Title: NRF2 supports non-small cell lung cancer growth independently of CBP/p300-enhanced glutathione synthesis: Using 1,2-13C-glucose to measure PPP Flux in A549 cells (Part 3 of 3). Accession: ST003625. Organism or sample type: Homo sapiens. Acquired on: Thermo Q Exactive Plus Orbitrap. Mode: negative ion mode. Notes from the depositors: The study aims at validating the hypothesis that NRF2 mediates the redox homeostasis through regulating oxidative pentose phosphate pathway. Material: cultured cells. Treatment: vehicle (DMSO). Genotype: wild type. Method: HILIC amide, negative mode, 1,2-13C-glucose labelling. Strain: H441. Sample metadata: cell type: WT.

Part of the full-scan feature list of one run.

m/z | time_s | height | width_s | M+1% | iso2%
100.932 | 198 | 5.3e5 | 3 | - | -
343.044 | 198 | 4.8e5 | 2 | - | -
210.842 | 198 | 4.7e5 | 2 | - | -
272.795 | 198 | 3.9e5 | 1 | - | -
222.035 | 198 | 3.4e5 | 2 | - | -
82.971 | 198 | 3.3e5 | 3 | - | -
305.000 | 198 | 3.2e5 | 2 | - | -
154.880 | 198 | 3.1e5 | 8 | - | -
136.891 | 198 | 3.7e6 | 32 | - | -
202.108 | 198 | 2.7e6 | 2 | 13 | -
210.931 | 198 | 2.3e6 | 1 | - | -
155.045 | 198 | 1.4e6 | 3 | - | -
270.798 | 198 | 1.1e6 | 2 | - | -
266.804 | 198 | 9.2e5 | 3 | - | -
256.039 | 198 | 8.6e5 | 2 | - | -
75.008 | 198 | 7.4e5 | 20 | - | -
275.036 | 198 | 6.2e5 | 2 | - | -
286.912 | 198 | 6.1e5 | 1 | - | -
143.045 | 198 | 5.8e5 | 4 | - | -
125.899 | 198 | 5.5e5 | 1 | - | -
153.868 | 198 | 4.8e5 | 1 | - | -
328.757 | 198 | 4.7e5 | 1 | - | -
276.978 | 198 | 4.2e5 | 2 | - | -
305.010 | 198 | 4.1e5 | 2 | - | -
217.108 | 198 | 3.8e5 | 2 | - | -
442.142 | 198 | 3.1e5 | 2 | - | -
271.062 | 199 | 4.8e6 | 2 | - | -
258.056 | 199 | 3.4e6 | 2 | - | -
272.065 | 199 | 3.2e6 | 2 | - | -
188.041 | 199 | 2.8e6 | 2 | - | -
273.068 | 199 | 2.7e6 | 3 | 7 | 31
272.055 | 199 | 2.3e6 | 2 | - | -
269.055 | 199 | 2.0e6 | 3 | - | -
144.049 | 199 | 1.5e6 | 4 | - | -
167.836 | 199 | 1.5e6 | 2 | - | -
273.059 | 199 | 1.5e6 | 2 | - | -
135.894 | 199 | 1.4e6 | 3 | - | -
224.067 | 199 | 1.3e6 | 2 | - | -
274.062 | 199 | 1.3e6 | 1 | - | -
303.013 | 199 | 1.2e6 | 1 | - | -
169.833 | 199 | 1.1e6 | 2 | - | -
256.060 | 199 | 1.0e6 | 1 | - | -
371.105 | 199 | 8.9e5 | 2 | - | -
132.899 | 199 | 8.4e5 | 3 | - | -
373.235 | 199 | 7.7e5 | 2 | - | -
135.970 | 199 | 7.3e5 | 7 | - | -
243.135 | 199 | 7.3e5 | 1 | - | -
171.831 | 199 | 6.8e5 | 2 | - | -
271.052 | 199 | 6.8e5 | 1 | - | -
116.971 | 199 | 6.7e5 | 12 | - | -
283.264 | 199 | 6.7e5 | 7 | 25 | -
286.051 | 199 | 5.8e5 | 2 | - | -
155.001 | 199 | 5.4e5 | 5 | - | -
348.870 | 199 | 4.8e5 | 4 | - | -
197.807 | 199 | 4.4e5 | 1 | - | -
104.953 | 199 | 3.8e5 | 4 | - | -
296.029 | 199 | 3.8e5 | 1 | - | -
321.024 | 199 | 3.8e5 | 2 | - | -
255.035 | 199 | 3.6e5 | 1 | - | -
255.042 | 199 | 3.6e5 | 1 | - | -
95.951 | 199 | 3.6e5 | 3 | - | -
185.045 | 199 | 3.2e5 | 3 | - | -
143.070 | 199 | 3.1e5 | 6 | - | -
60.016 | 199 | 3.8e6 | 6 | - | -
141.016 | 199 | 2.4e6 | 5 | - | -
200.092 | 199 | 1.8e6 | 1 | - | -
102.956 | 199 | 1.1e6 | 6 | - | -
190.037 | 199 | 1.1e6 | 2 | 15 | -
82.953 | 199 | 9.2e5 | 3 | - | -
294.032 | 199 | 9.0e5 | 2 | - | -
190.047 | 199 | 4.9e5 | 1 | - | -
129.055 | 199 | 4.0e5 | 19 | - | -
170.023 | 199 | 3.8e5 | 3 | - | -
326.760 | 199 | 3.7e5 | 2 | - | -
173.003 | 199 | 3.5e5 | 3 | - | -
84.950 | 199 | 3.4e5 | 4 | - | -
260.063 | 199 | 3.2e5 | 3 | - | -
213.004 | 199 | 3.1e5 | 2 | - | -
127.000 | 199 | 3.9e6 | 2 | - | -
61.987 | 199 | 1.9e6 | 2 | - | -
114.935 | 199 | 1.8e6 | 1 | - | -
61.017 | 199 | 1.4e6 | 6 | - | -
194.905 | 199 | 1.0e6 | 2 | - | -
125.899 | 199 | 9.0e5 | 2 | - | -
401.078 | 199 | 4.1e5 | 2 | - | -
384.719 | 199 | 3.9e5 | 2 | - | -
123.901 | 199 | 2.6e6 | 2 | - | -
255.233 | 199 | 9.5e5 | 6 | 22 | -
288.986 | 199 | 3.9e5 | 2 | - | -
116.927 | 200 | 1.7e6 | 2 | - | -
299.084 | 200 | 4.2e5 | 3 | - | -
297.077 | 200 | 7.9e5 | 2 | - | -
300.087 | 200 | 3.3e5 | 2 | - | -
169.992 | 200 | 3.2e5 | 4 | - | -
145.052 | 200 | 7.9e5 | 4 | - | -
112.984 | 200 | 4.6e6 | 3 | - | -
127.000 | 200 | 4.4e6 | 2 | - | -
65.013 | 200 | 1.4e6 | 9 | - | -
235.084 | 200 | 8.2e5 | 4 | - | -
237.091 | 200 | 5.0e5 | 3 | - | -
234.081 | 201 | 1.3e6 | 4 | - | -
91.003 | 201 | 1.1e6 | 2 | - | -
324.113 | 201 | 7.8e5 | 2 | - | -
326.120 | 201 | 7.6e5 | 2 | - | -
325.117 | 201 | 6.3e5 | 2 | - | -
236.088 | 201 | 5.5e5 | 3 | - | -
233.078 | 201 | 4.2e5 | 3 | - | -
146.965 | 201 | 6.1e5 | 3 | - | -
127.000 | 201 | 4.2e6 | 1 | - | -
92.033 | 201 | 3.9e6 | 1 | - | -
91.027 | 201 | 1.0e6 | 2 | - | -
327.123 | 201 | 5.7e5 | 2 | 35 | 30
150.986 | 201 | 5.3e5 | 14 | - | -
82.953 | 202 | 4.6e5 | 4 | - | -
125.899 | 202 | 1.0e6 | 3 | - | -
103.039 | 202 | 4.0e5 | 7 | - | -
512.335 | 202 | 3.4e5 | 3 | 48 | -
152.064 | 202 | 1.6e6 | 3 | 18 | 16
116.933 | 202 | 1.1e6 | 9 | - | -
242.096 | 202 | 9.9e5 | 3 | - | -
244.103 | 202 | 6.8e5 | 3 | - | -
92.033 | 202 | 4.4e6 | 3 | - | -
212.979 | 202 | 2.4e6 | 16 | - | -
198.069 | 202 | 3.8e5 | 2 | - | -
330.117 | 203 | 1.3e6 | 3 | 19 | -
140.985 | 203 | 5.7e5 | 9 | - | -
146.081 | 203 | 5.2e5 | 3 | - | -
437.214 | 203 | 3.3e5 | 2 | - | -
88.039 | 203 | 9.0e5 | 4 | - | -
332.124 | 203 | 8.0e5 | 2 | - | -
276.062 | 203 | 5.2e5 | 3 | - | -
286.091 | 203 | 3.8e5 | 3 | - | -
127.000 | 203 | 4.2e6 | 3 | - | -
146.982 | 203 | 2.3e6 | 14 | - | -
114.935 | 203 | 2.0e6 | 6 | - | -
176.008 | 203 | 1.6e6 | 8 | - | -
148.979 | 204 | 8.3e5 | 13 | - | -
254.080 | 204 | 3.2e6 | 3 | - | -
103.002 | 204 | 1.8e6 | 3 | - | -
125.899 | 204 | 1.3e6 | 3 | - | -
256.077 | 204 | 1.0e6 | 3 | - | -
399.250 | 204 | 3.2e5 | 3 | - | -
243.062 | 204 | 6.4e5 | 3 | - | -
174.001 | 204 | 2.4e6 | 7 | - | -
243.100 | 204 | 7.6e5 | 2 | - | -
123.901 | 205 | 3.1e6 | 13 | - | -
151.060 | 205 | 1.2e6 | 3 | - | -
241.093 | 205 | 7.5e5 | 3 | - | -
232.059 | 205 | 6.8e5 | 4 | - | -
249.079 | 205 | 4.1e5 | 3 | - | -
251.086 | 205 | 3.6e5 | 4 | - | -
96.968 | 205 | 6.6e5 | 2 | - | -
189.055 | 205 | 5.1e5 | 3 | - | -
147.044 | 205 | 4.8e5 | 3 | - | -
276.085 | 206 | 1.1e6 | 3 | 22 | -
173.033 | 206 | 3.9e5 | 13 | - | -
203.082 | 206 | 3.6e6 | 3 | 17 | -
144.066 | 206 | 1.0e6 | 3 | - | -
278.092 | 206 | 6.6e5 | 4 | - | -
327.000 | 206 | 4.8e5 | 9 | - | -
159.018 | 207 | 2.7e6 | 7 | - | -
125.899 | 207 | 8.6e5 | 5 | - | -
171.027 | 207 | 6.4e5 | 15 | - | -
314.128 | 208 | 1.7e6 | 5 | 16 | -
198.074 | 208 | 1.4e6 | 3 | 11 | -
242.101 | 208 | 9.7e5 | 3 | - | -
244.108 | 208 | 6.8e5 | 2 | - | -
173.081 | 208 | 7.4e5 | 1 | - | -
310.115 | 209 | 4.4e6 | 5 | 17 | -
312.121 | 209 | 4.3e6 | 5 | 16 | -
159.018 | 209 | 3.1e6 | 2 | - | -
87.008 | 209 | 1.1e6 | 18 | - | -
243.968 | 209 | 6.0e5 | 7 | - | -
220.082 | 209 | 3.8e5 | 4 | - | -
256.059 | 209 | 1.5e6 | 3 | - | -
258.066 | 209 | 6.8e5 | 7 | - | -
101.023 | 209 | 5.3e5 | 10 | - | -
202.108 | 209 | 4.2e5 | 2 | - | -
316.135 | 209 | 4.2e5 | 7 | - | -
208.934 | 209 | 5.6e5 | 1 | - | -
383.046 | 209 | 5.6e5 | 7 | - | -
199.805 | 209 | 4.6e5 | 2 | - | -
87.019 | 209 | 3.3e5 | 5 | - | -
119.034 | 210 | 8.2e5 | 10 | - | -
257.939 | 210 | 4.6e5 | 3 | - | -
160.841 | 210 | 4.0e5 | 2 | - | -
162.838 | 210 | 3.2e5 | 2 | - | -
337.906 | 210 | 5.3e5 | 15 | - | -
128.034 | 210 | 9.4e5 | 10 | - | -
202.041 | 211 | 2.8e6 | 9 | - | -
158.014 | 211 | 4.4e5 | 10 | - | -
381.039 | 211 | 4.0e5 | 4 | - | -
245.975 | 211 | 8.4e5 | 9 | - | -
317.065 | 211 | 6.1e5 | 7 | - | -
269.026 | 211 | 4.7e5 | 7 | - | -
224.999 | 211 | 3.4e5 | 5 | - | -
132.057 | 211 | 5.0e5 | 3 | - | -
83.024 | 211 | 3.7e5 | 9 | - | -
242.065 | 211 | 3.6e5 | 3 | - | -
313.052 | 212 | 6.6e5 | 7 | - | -
